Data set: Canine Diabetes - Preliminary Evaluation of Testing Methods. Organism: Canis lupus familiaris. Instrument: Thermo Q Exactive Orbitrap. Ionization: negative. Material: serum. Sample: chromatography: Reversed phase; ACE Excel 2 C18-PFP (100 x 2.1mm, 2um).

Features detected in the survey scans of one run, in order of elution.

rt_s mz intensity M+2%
47 290.0057 4.7e5 -
47 264.0836 3.7e5 -
47 136.8773 3.3e5 -
47 292.0026 2.6e5 -
47 286.0661 2.5e5 -
47 342.1036 1.9e5 -
47 204.9054 1.5e5 -
47 175.0850 1.5e5 -
47 244.0404 1.3e5 -
47 158.8469 1.2e5 -
47 250.9469 1.2e5 -
47 116.0352 1.1e5 -
47 218.0782 1.1e5 -
47 344.0241 1.0e5 -
47 187.1200 1.0e5 -
47 76.9584 9.0e4 -
47 194.0492 8.8e4 -
47 287.9911 8.8e4 -
47 271.0670 5.9e5 -
47 242.0427 3.6e5 -
47 71.0132 3.5e5 -
47 154.9188 3.4e5 -
47 193.8156 2.7e5 -
47 333.0594 2.6e5 -
47 258.9234 1.4e5 -
47 379.0831 1.1e5 -
47 78.9854 9.9e4 -
47 311.0735 9.7e4 -
47 253.0494 9.5e4 -
47 260.1252 9.1e4 -
47 196.0284 9.0e4 -
47 132.9465 8.5e4 -
47 241.7579 8.4e4 -
47 335.0568 8.0e4 -
47 273.9388 7.6e4 -
48 201.8020 5.7e5 -
48 247.0071 4.5e5 -
48 197.0126 3.2e5 -
48 74.9613 1.6e5 -
48 293.0492 1.4e5 -
48 190.8962 1.1e5 -
48 206.9022 1.0e5 -
48 267.9654 8.3e4 -
48 266.9811 4.6e5 -
48 238.9604 1.5e5 -
48 272.9536 1.3e5 -
48 84.0087 1.2e5 -
48 313.0230 1.1e5 -
48 250.9715 1.1e5 -
48 196.8111 1.0e5 -
48 283.1049 9.7e4 -
48 88.9011 9.7e4 -
48 134.0126 9.0e4 -
48 118.9518 8.4e4 -
48 308.0988 3.9e5 42
48 188.0315 2.9e5 -
48 296.0620 2.9e5 -
48 102.0558 2.5e5 -
48 236.9633 9.3e4 -
48 368.0505 9.2e4 -
48 252.9692 9.1e4 -
48 487.1274 7.7e4 -
48 158.0336 6.4e5 -
48 166.0286 3.0e5 -
48 119.9471 1.7e5 39
48 156.0294 1.6e5 -
48 155.0213 1.2e5 -
48 485.1307 1.1e5 -
48 351.0577 8.4e4 -
48 544.2506 7.6e4 -
48 247.0318 6.3e5 -
48 214.9959 3.1e5 -
48 140.0100 2.4e5 -
48 214.0388 1.8e5 -
48 157.2421 1.1e5 -
48 154.9281 9.7e4 -
48 702.2927 8.8e4 -
49 97.0040 5.8e5 -
49 112.0153 1.4e5 -
49 192.0229 2.2e5 -
49 88.9658 2.1e5 -
49 142.9099 1.8e5 -
49 216.9922 9.9e4 -
49 310.0776 9.7e4 -
49 148.0252 9.2e4 -
49 140.9128 2.8e5 -
49 194.9317 2.1e5 -
49 200.0331 1.7e5 -
49 205.0353 1.1e5 -
49 202.9694 7.8e4 -
49 174.0459 6.0e5 69
49 189.0880 3.2e5 -
49 228.0641 1.4e5 -
49 186.0713 1.3e5 -
49 122.9466 1.2e5 -
49 130.0227 1.1e5 -
49 215.0149 8.2e4 -
50 235.0096 2.1e5 -
50 168.0335 1.9e5 -
50 218.0248 1.5e5 -
50 319.0285 8.4e4 -
50 196.9286 7.8e4 -
50 297.0463 5.2e5 -
50 191.0561 5.1e5 -
50 184.0745 3.6e5 -
50 194.1033 3.0e5 -
50 163.0614 2.3e5 -
50 272.0446 1.1e5 -
50 228.0548 1.1e5 -
50 170.0573 9.6e4 -
50 137.9864 9.4e4 -
50 176.0200 9.3e4 -
50 175.0720 8.8e4 -
50 236.0773 7.7e4 -
50 253.0569 3.1e5 -
50 201.9686 2.1e5 -
50 89.0098 1.9e5 -
50 152.9864 1.8e5 -
50 131.0099 1.5e5 -
50 162.9772 1.0e5 -
50 344.1021 8.3e4 -
50 286.9552 7.8e4 -
50 114.0196 3.3e5 -
50 216.0102 2.0e5 -
50 318.9919 1.9e5 -
50 237.9923 1.7e5 -
50 300.0395 1.4e5 -
50 136.9323 9.2e4 -
50 171.0773 8.5e4 -
50 304.9819 8.3e4 -
51 273.1205 4.0e5 -
51 235.0388 3.9e5 -
51 178.8841 2.0e5 -
51 166.9244 1.6e5 -
51 253.0199 1.1e5 -
51 340.9738 1.0e5 -
51 210.0079 1.0e5 -
51 72.9925 5.9e5 -
51 261.0421 2.1e5 -
51 100.0401 2.0e5 -
51 130.0147 2.0e5 -
51 88.9643 1.6e5 -
51 249.9569 1.1e5 -
51 218.0071 8.3e4 -
51 264.1096 8.3e4 -
51 247.0247 7.8e4 -
51 248.0207 7.4e4 -
51 158.8468 9.3e4 -
51 164.9272 4.5e5 -
51 127.0514 3.1e5 -
51 203.0672 1.5e5 -
51 158.0459 1.4e5 -
51 239.0772 1.3e5 -
51 88.8989 1.2e5 -
51 259.9858 9.7e4 -
51 263.9810 8.8e4 -
51 171.0429 3.7e5 -
51 114.0560 2.1e5 -
51 211.0281 1.8e5 -
51 173.0400 1.2e5 -
51 369.0672 1.0e5 -
51 275.0538 7.5e4 -
52 223.0239 6.4e5 -
52 181.0717 3.3e5 -
52 89.0752 1.4e5 -
52 273.0053 9.9e4 -
52 239.0411 9.1e4 -
52 252.9069 8.0e4 -
52 424.9199 7.4e4 -
52 277.0421 6.0e5 -
52 317.0392 3.7e5 37
52 312.9425 3.5e5 -
52 271.0085 3.1e5 -
52 127.0150 1.5e5 -
52 196.0106 9.3e4 -
52 204.9796 7.6e4 -
52 323.0730 4.0e5 -
52 182.0129 3.0e5 -
52 145.0077 1.3e5 -
52 89.0110 1.2e5 -
52 132.9673 9.2e4 -
52 233.0777 3.2e5 -
52 143.0462 9.4e4 -
52 142.9960 8.9e4 -
52 306.9738 8.9e4 -
52 439.0766 8.7e4 -
52 233.0253 8.4e4 -
52 79.9565 8.2e4 -
52 341.1086 1.8e5 -
53 146.0097 1.1e5 -
53 276.0658 3.2e5 -
53 287.0520 2.0e5 -
53 216.9920 1.8e5 -
53 159.0774 1.3e5 -
53 111.0198 8.1e4 -
53 173.0024 1.5e5 -
53 159.0411 1.6e5 -
54 150.0235 1.3e5 -
54 181.0619 5.2e5 -
54 160.0615 4.6e5 -
